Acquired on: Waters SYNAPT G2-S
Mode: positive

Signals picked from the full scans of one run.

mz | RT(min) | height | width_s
801.6908 | 15.98 | 1.2e3 | 29
369.3500 | 15.98 | 1.1e3 | 50
208.0323 | 15.98 | 1.0e3 | 41
324.9859 | 15.98 | 9.2e2 | 74
313.2726 | 15.98 | 7.6e2 | 98
839.7101 | 15.98 | 7.5e2 | 36
841.7226 | 15.98 | 7.4e2 | 49
561.4847 | 15.98 | 5.4e2 | 29
701.4077 | 15.98 | 5.2e2 | 49
774.5927 | 15.98 | 4.1e2 | 34
591.5314 | 16.04 | 1.1e3 | 29
297.2159 | 16.04 | 1.1e3 | 140
170.1360 | 16.04 | 5.9e2 | 52
605.5465 | 16.12 | 1.2e3 | 44
432.0854 | 16.12 | 8.3e2 | 101
238.1807 | 16.12 | 6.5e2 | 57
737.6353 | 16.12 | 6.3e2 | 37
760.5750 | 16.12 | 4.8e2 | 24
668.6265 | 16.18 | 8.5e2 | 29
607.5605 | 16.18 | 6.2e2 | 69
761.5566 | 16.18 | 3.7e2 | 45
837.2228 | 16.26 | 1.2e3 | 37
593.5473 | 16.26 | 7.9e2 | 22
489.0584 | 16.26 | 7.8e2 | 25
795.7270 | 16.26 | 5.4e2 | 25
540.4473 | 16.26 | 4.9e2 | 33
808.7443 | 16.32 | 8.3e2 | 45
297.0456 | 16.32 | 6.6e2 | 79
175.1328 | 16.32 | 5.9e2 | 212
469.3524 | 16.32 | 3.7e2 | 41
184.1812 | 16.32 | 3.4e2 | 29
577.1238 | 16.40 | 7.2e2 | 118
371.0640 | 16.40 | 6.9e2 | 148
811.5993 | 16.40 | 6.4e2 | 44
578.1236 | 16.40 | 4.9e2 | 52
652.4042 | 16.40 | 4.4e2 | 20
651.1464 | 16.40 | 3.5e2 | 33
195.1135 | 16.46 | 7.4e2 | 152
181.1337 | 16.46 | 6.9e2 | 258
765.6665 | 16.46 | 5.4e2 | 36
327.9647 | 16.46 | 5.1e2 | 52
758.5666 | 16.46 | 4.4e2 | 41
282.2056 | 16.46 | 4.3e2 | 45
815.6300 | 16.52 | 9.4e2 | 41
199.1815 | 16.52 | 5.5e2 | 37
325.3275 | 16.52 | 5.1e2 | 29
615.4944 | 16.52 | 4.5e2 | 61
675.1977 | 16.52 | 4.1e2 | 91
701.4025 | 16.52 | 3.7e2 | 49
614.1880 | 16.60 | 9.0e2 | 24
411.3731 | 16.60 | 5.1e2 | 50
836.7526 | 16.60 | 4.9e2 | 24
634.4491 | 16.60 | 4.7e2 | 74
222.0850 | 16.60 | 4.1e2 | 61
256.2631 | 16.66 | 8.0e2 | 229
837.7621 | 16.66 | 5.8e2 | 17
697.6558 | 16.66 | 5.5e2 | 57
628.4932 | 16.66 | 3.4e2 | 32
399.3257 | 16.66 | 3.3e2 | 25
195.1572 | 16.74 | 1.0e3 | 214
710.1993 | 16.74 | 8.0e2 | 78
817.6496 | 16.74 | 7.6e2 | 49
794.7279 | 16.74 | 7.6e2 | 74
267.2067 | 16.74 | 6.6e2 | 160
787.5874 | 16.74 | 6.3e2 | 93
780.1461 | 16.74 | 5.5e2 | 37
565.5615 | 16.74 | 5.4e2 | 69
745.5431 | 16.74 | 4.7e2 | 17
556.4392 | 16.80 | 8.7e2 | 213
552.6315 | 16.80 | 8.6e2 | 86
102.0917 | 16.80 | 7.9e2 | 180
663.6276 | 16.80 | 6.4e2 | 66
668.6260 | 16.80 | 6.1e2 | 32
774.5912 | 16.80 | 5.2e2 | 78
252.1952 | 16.80 | 4.7e2 | 81
435.3667 | 16.80 | 4.5e2 | 99
666.6358 | 16.88 | 5.0e2 | 57
524.4788 | 16.88 | 4.7e2 | 33
728.5933 | 16.88 | 4.6e2 | 29
746.5565 | 16.88 | 4.5e2 | 37
677.6410 | 16.88 | 4.2e2 | 44
689.1873 | 16.94 | 1.0e3 | 62
138.0913 | 16.94 | 9.2e2 | 94
311.2034 | 16.94 | 9.2e2 | 143
843.6908 | 16.94 | 8.4e2 | 37
775.6194 | 16.94 | 6.3e2 | 37
761.5794 | 16.94 | 5.3e2 | 41
760.5744 | 16.94 | 4.6e2 | 25
837.6101 | 16.94 | 4.5e2 | 33
694.6286 | 16.94 | 4.2e2 | 49
343.3111 | 16.94 | 4.2e2 | 41
170.1185 | 16.94 | 4.0e2 | 37
848.7647 | 17.00 | 1.1e3 | 98
750.5202 | 17.00 | 9.3e2 | 101
281.1863 | 17.00 | 6.4e2 | 160
284.2936 | 17.00 | 6.4e2 | 126
224.1644 | 17.00 | 6.2e2 | 167
759.5610 | 17.00 | 5.0e2 | 103
263.0808 | 17.00 | 4.2e2 | 37
208.1326 | 17.00 | 4.0e2 | 45
238.1990 | 17.00 | 3.8e2 | 45
764.5325 | 17.08 | 1.2e3 | 45
564.3592 | 17.08 | 7.0e2 | 78
354.2834 | 17.08 | 6.7e2 | 62
251.0468 | 17.08 | 6.4e2 | 266
188.1778 | 17.08 | 5.9e2 | 29
262.1797 | 17.08 | 5.5e2 | 184
282.2795 | 17.08 | 4.2e2 | 20
519.1351 | 17.14 | 1.1e3 | 138
539.1601 | 17.14 | 8.3e2 | 143
644.4894 | 17.14 | 7.2e2 | 110
834.7585 | 17.14 | 7.1e2 | 62
765.5459 | 17.14 | 6.7e2 | 49
180.1021 | 17.14 | 6.1e2 | 61
267.9978 | 17.14 | 6.0e2 | 78
149.0602 | 17.14 | 5.3e2 | 89
445.2626 | 17.14 | 5.3e2 | 118
776.5737 | 17.14 | 4.8e2 | 24
196.1689 | 17.14 | 4.4e2 | 49
181.1576 | 17.14 | 4.2e2 | 61
590.4274 | 17.14 | 3.8e2 | 33
149.0960 | 17.14 | 3.3e2 | 42
750.5252 | 17.22 | 1.1e3 | 25
505.1082 | 17.22 | 1.0e3 | 66
787.6163 | 17.22 | 8.3e2 | 69
546.4004 | 17.22 | 5.8e2 | 22
211.1821 | 17.22 | 4.3e2 | 54
228.2318 | 17.22 | 3.3e2 | 29
283.2627 | 17.28 | 1.1e3 | 187
796.7411 | 17.28 | 1.0e3 | 29
837.2499 | 17.28 | 9.0e2 | 49
270.3151 | 17.28 | 6.9e2 | 155
711.2073 | 17.28 | 6.3e2 | 128
268.9769 | 17.28 | 5.2e2 | 49
810.7359 | 17.28 | 5.0e2 | 29
521.1354 | 17.28 | 3.9e2 | 20
793.7077 | 17.28 | 3.7e2 | 41
607.3894 | 17.36 | 1.2e3 | 160
608.3853 | 17.36 | 1.2e3 | 192
286.3093 | 17.36 | 1.0e3 | 143
808.7294 | 17.36 | 9.9e2 | 86
829.6663 | 17.36 | 9.0e2 | 49
764.2080 | 17.36 | 8.4e2 | 36
575.5040 | 17.36 | 7.5e2 | 189
111.0919 | 17.36 | 4.7e2 | 32
737.6374 | 17.36 | 3.7e2 | 32
824.7752 | 17.42 | 9.6e2 | 29
672.5257 | 17.42 | 8.2e2 | 74
702.5289 | 17.42 | 4.0e2 | 37
796.7323 | 17.48 | 1.1e3 | 167
665.4568 | 17.48 | 9.4e2 | 70
241.2713 | 17.48 | 7.3e2 | 115
238.1798 | 17.48 | 7.1e2 | 152
347.3152 | 17.48 | 6.2e2 | 54
816.6589 | 17.48 | 6.1e2 | 49
255.2315 | 17.48 | 5.9e2 | 74
760.5706 | 17.48 | 4.6e2 | 36
475.0025 | 17.48 | 3.7e2 | 24
227.2005 | 17.56 | 9.3e2 | 165
476.3046 | 17.56 | 9.0e2 | 94
512.4138 | 17.56 | 9.0e2 | 110
792.6758 | 17.56 | 8.3e2 | 45
835.5996 | 17.56 | 7.5e2 | 82
297.2190 | 17.56 | 7.1e2 | 29
672.5157 | 17.56 | 5.2e2 | 66
703.5025 | 17.56 | 5.1e2 | 98
695.5946 | 17.56 | 3.5e2 | 24
764.2150 | 17.61 | 1.2e3 | 45
723.5031 | 17.61 | 9.2e2 | 98
363.3112 | 17.61 | 7.8e2 | 64
838.2213 | 17.61 | 6.4e2 | 25
328.2095 | 17.61 | 6.2e2 | 82
282.2046 | 17.61 | 5.8e2 | 62
495.4375 | 17.61 | 5.0e2 | 29
372.2300 | 17.61 | 3.6e2 | 36
380.2932 | 17.70 | 8.1e2 | 224
822.7393 | 17.70 | 7.4e2 | 49
644.4910 | 17.70 | 6.3e2 | 212
118.0655 | 17.70 | 5.8e2 | 41
483.3664 | 17.70 | 5.7e2 | 34
601.4700 | 17.70 | 5.0e2 | 32
795.7261 | 17.70 | 4.8e2 | 62
503.3052 | 17.70 | 4.8e2 | 42
308.0259 | 17.70 | 4.7e2 | 29
539.3461 | 17.70 | 4.4e2 | 32
663.6261 | 17.70 | 4.2e2 | 32
311.2937 | 17.75 | 8.2e2 | 192
495.2637 | 17.75 | 8.0e2 | 54
746.5610 | 17.75 | 6.7e2 | 52
299.1607 | 17.75 | 6.3e2 | 224
848.7780 | 17.75 | 5.7e2 | 33
693.1679 | 17.75 | 4.9e2 | 29
759.5812 | 17.75 | 3.4e2 | 32
786.5887 | 17.83 | 1.1e3 | 20
371.3249 | 17.83 | 9.9e2 | 143
195.1232 | 17.83 | 7.9e2 | 226
228.1015 | 17.83 | 7.3e2 | 138
614.4823 | 17.83 | 6.5e2 | 108
268.9790 | 17.83 | 6.1e2 | 71
793.6723 | 17.83 | 4.9e2 | 49
774.5979 | 17.83 | 4.8e2 | 34
600.4748 | 17.83 | 4.7e2 | 61
198.1855 | 17.83 | 4.5e2 | 57
427.3876 | 17.89 | 9.5e2 | 52
808.7384 | 17.89 | 8.5e2 | 86
158.1541 | 17.89 | 7.5e2 | 229
690.1959 | 17.89 | 5.5e2 | 99
732.5410 | 17.89 | 5.1e2 | 45
797.7419 | 17.89 | 4.0e2 | 53
601.5190 | 17.89 | 3.9e2 | 37
178.1437 | 17.89 | 3.3e2 | 15
432.2785 | 17.95 | 9.6e2 | 179
834.7474 | 17.95 | 7.2e2 | 73
407.3360 | 17.95 | 6.7e2 | 233
520.1376 | 17.95 | 6.6e2 | 172
628.5004 | 17.95 | 5.9e2 | 98
765.5375 | 17.95 | 5.8e2 | 66
765.6483 | 17.95 | 4.4e2 | 45
728.5918 | 17.95 | 4.3e2 | 50
322.2117 | 18.03 | 1.2e3 | 152
280.1902 | 18.03 | 8.3e2 | 291
751.5253 | 18.03 | 8.3e2 | 41
341.3521 | 18.03 | 8.3e2 | 217
652.4097 | 18.03 | 8.2e2 | 221
696.4310 | 18.03 | 7.5e2 | 49
459.2782 | 18.03 | 7.5e2 | 148
615.1796 | 18.03 | 6.7e2 | 209
311.2686 | 18.03 | 6.5e2 | 135
292.1910 | 18.03 | 5.3e2 | 79
546.3993 | 18.03 | 5.0e2 | 82
225.1605 | 18.03 | 4.7e2 | 29
538.4881 | 18.03 | 4.4e2 | 66
600.4592 | 18.03 | 4.4e2 | 41
579.1223 | 18.03 | 3.8e2 | 37
780.6979 | 18.03 | 3.7e2 | 45
206.1175 | 18.09 | 1.0e3 | 110
239.1485 | 18.09 | 1.0e3 | 135
577.5156 | 18.09 | 9.3e2 | 94
441.3191 | 18.09 | 7.1e2 | 216
496.4187 | 18.09 | 5.9e2 | 86
290.1749 | 18.09 | 5.8e2 | 275
151.0972 | 18.09 | 5.4e2 | 271
154.1228 | 18.09 | 5.1e2 | 54
297.0455 | 18.09 | 4.8e2 | 79
829.6535 | 18.09 | 4.6e2 | 32
228.1030 | 18.17 | 9.1e2 | 37
843.6725 | 18.17 | 8.7e2 | 66
668.6236 | 18.17 | 8.6e2 | 29
186.1853 | 18.17 | 7.9e2 | 246
564.3633 | 18.17 | 7.6e2 | 45
788.5984 | 18.17 | 7.5e2 | 49
388.2533 | 18.17 | 7.0e2 | 204
236.1646 | 18.17 | 6.5e2 | 164
428.3722 | 18.17 | 6.2e2 | 69
803.6441 | 18.17 | 5.8e2 | 135
179.1181 | 18.17 | 5.8e2 | 86
340.3920 | 18.17 | 4.7e2 | 49
196.1699 | 18.17 | 4.3e2 | 41
431.3888 | 18.17 | 4.3e2 | 45
615.4539 | 18.17 | 4.1e2 | 57
839.6219 | 18.17 | 4.0e2 | 24
385.3775 | 18.17 | 3.8e2 | 45
208.0311 | 18.17 | 3.6e2 | 34
520.3311 | 18.23 | 1.1e3 | 221
325.3279 | 18.23 | 7.4e2 | 110
669.6209 | 18.23 | 6.7e2 | 91
783.7242 | 18.23 | 4.4e2 | 41
828.5148 | 18.23 | 3.6e2 | 32
416.0354 | 18.31 | 1.2e3 | 91
309.2204 | 18.31 | 1.1e3 | 25
199.1803 | 18.31 | 1.0e3 | 160
665.4604 | 18.31 | 1.0e3 | 90
564.3561 | 18.31 | 9.1e2 | 184
815.6471 | 18.31 | 7.9e2 | 57
166.1594 | 18.31 | 7.8e2 | 307
234.1849 | 18.31 | 7.5e2 | 245
170.1377 | 18.31 | 6.7e2 | 49
688.5168 | 18.31 | 6.3e2 | 295
570.5950 | 18.31 | 6.0e2 | 217
236.2003 | 18.31 | 4.7e2 | 180
253.1920 | 18.31 | 4.6e2 | 45
208.1342 | 18.31 | 4.4e2 | 90
210.1850 | 18.37 | 1.1e3 | 167
519.1389 | 18.37 | 9.3e2 | 127
600.4667 | 18.37 | 9.3e2 | 135
836.7599 | 18.37 | 6.6e2 | 74
407.3307 | 18.37 | 6.5e2 | 45
652.3995 | 18.37 | 6.0e2 | 24
752.6475 | 18.37 | 5.7e2 | 42
185.1652 | 18.37 | 5.4e2 | 106
570.4552 | 18.37 | 5.4e2 | 155
684.5617 | 18.37 | 5.2e2 | 93
109.1014 | 18.37 | 4.4e2 | 34
323.1956 | 18.43 | 1.3e3 | 184
781.1445 | 18.43 | 1.2e3 | 86
415.2520 | 18.43 | 1.2e3 | 160
710.2118 | 18.43 | 8.0e2 | 25
225.1959 | 18.43 | 7.5e2 | 217
841.6591 | 18.43 | 7.0e2 | 86
212.1644 | 18.43 | 6.3e2 | 273
354.2854 | 18.43 | 6.2e2 | 159
490.0537 | 18.43 | 5.3e2 | 34
164.1072 | 18.43 | 4.7e2 | 143
271.1522 | 18.43 | 4.3e2 | 69
180.1019 | 18.43 | 3.9e2 | 20
335.3390 | 18.43 | 3.5e2 | 29
182.1904 | 18.51 | 1.1e3 | 147
607.3937 | 18.51 | 8.7e2 | 37
311.2064 | 18.51 | 7.8e2 | 20
590.4211 | 18.51 | 7.8e2 | 69
740.4612 | 18.51 | 6.7e2 | 155
732.5507 | 18.51 | 6.7e2 | 106
313.2725 | 18.51 | 6.4e2 | 42
813.6281 | 18.51 | 5.3e2 | 140
435.3652 | 18.51 | 5.2e2 | 37
221.1384 | 18.51 | 5.0e2 | 130
181.1575 | 18.51 | 4.4e2 | 54
668.6133 | 18.57 | 9.6e2 | 130
792.6650 | 18.57 | 8.3e2 | 140
228.1006 | 18.57 | 7.4e2 | 119
707.1220 | 18.57 | 6.9e2 | 54
489.3149 | 18.57 | 6.7e2 | 81
413.2655 | 18.57 | 5.3e2 | 25
577.3683 | 18.57 | 4.8e2 | 24
551.3293 | 18.57 | 4.6e2 | 61
790.5756 | 18.57 | 4.2e2 | 17
400.2525 | 18.57 | 3.5e2 | 17
138.0915 | 18.65 | 1.2e3 | 192
476.3054 | 18.65 | 1.0e3 | 82
363.3080 | 18.65 | 7.6e2 | 168
241.2694 | 18.65 | 7.2e2 | 25
149.0596 | 18.65 | 5.9e2 | 66
355.2166 | 18.65 | 5.8e2 | 106
295.2079 | 18.65 | 4.9e2 | 50
746.5610 | 18.65 | 4.3e2 | 29
210.1575 | 18.71 | 1.1e3 | 167
750.5219 | 18.71 | 1.1e3 | 66
311.2010 | 18.71 | 9.0e2 | 29
309.1880 | 18.71 | 8.9e2 | 246
283.0458 | 18.71 | 8.5e2 | 61
848.7713 | 18.71 | 7.7e2 | 49
320.2935 | 18.71 | 7.4e2 | 152
489.0554 | 18.71 | 6.0e2 | 131
220.1694 | 18.71 | 5.5e2 | 159
371.0645 | 18.71 | 5.3e2 | 66
284.2947 | 18.71 | 5.1e2 | 71
165.1390 | 18.71 | 4.1e2 | 98
808.7245 | 18.71 | 4.1e2 | 25
694.6219 | 18.71 | 3.8e2 | 20
758.5651 | 18.71 | 3.3e2 | 25
780.1407 | 18.79 | 9.9e2 | 45
540.4445 | 18.79 | 6.3e2 | 197
584.4706 | 18.79 | 5.9e2 | 221
752.6337 | 18.79 | 5.4e2 | 140
103.0759 | 18.79 | 5.4e2 | 221
526.4268 | 18.79 | 5.2e2 | 81
153.1030 | 18.79 | 4.7e2 | 54
371.3268 | 18.85 | 9.8e2 | 160
176.1069 | 18.85 | 7.3e2 | 528
693.1781 | 18.85 | 7.3e2 | 226
665.4539 | 18.85 | 7.3e2 | 118
533.3408 | 18.85 | 7.0e2 | 29
325.2111 | 18.85 | 6.9e2 | 217
279.2047 | 18.85 | 6.7e2 | 49
212.2005 | 18.85 | 5.9e2 | 168
240.2072 | 18.85 | 4.8e2 | 29
470.5777 | 18.85 | 4.6e2 | 37
238.1975 | 18.85 | 3.4e2 | 41
241.2713 | 18.91 | 9.0e2 | 57
182.1730 | 18.91 | 7.9e2 | 216
815.6355 | 18.91 | 7.3e2 | 49
468.3853 | 18.91 | 6.6e2 | 82
760.5769 | 18.91 | 5.9e2 | 143
845.7024 | 18.91 | 5.8e2 | 73
193.1698 | 18.91 | 5.8e2 | 200
401.2362 | 18.91 | 5.6e2 | 69
628.4939 | 18.91 | 5.5e2 | 49
305.1849 | 18.91 | 5.1e2 | 115
460.4786 | 18.91 | 4.8e2 | 57
237.0789 | 18.91 | 4.6e2 | 74
818.6722 | 18.91 | 3.5e2 | 37
223.1440 | 18.91 | 3.5e2 | 29
151.1228 | 18.91 | 3.4e2 | 49
231.2510 | 18.99 | 1.2e3 | 189
277.1899 | 18.99 | 9.6e2 | 86
368.4185 | 18.99 | 8.1e2 | 29
787.5901 | 18.99 | 6.9e2 | 73
614.4783 | 18.99 | 5.4e2 | 135
252.1959 | 18.99 | 5.3e2 | 32
370.3858 | 18.99 | 4.9e2 | 189
685.5163 | 18.99 | 4.1e2 | 45
255.2303 | 18.99 | 4.0e2 | 45
236.1652 | 18.99 | 3.2e2 | 20
227.1828 | 19.05 | 1.2e3 | 212
239.1473 | 19.05 | 9.3e2 | 37
313.3176 | 19.05 | 7.7e2 | 36
483.1767 | 19.05 | 7.5e2 | 155
549.4866 | 19.05 | 6.9e2 | 98
184.1698 | 19.05 | 6.9e2 | 131
681.4965 | 19.05 | 5.3e2 | 61
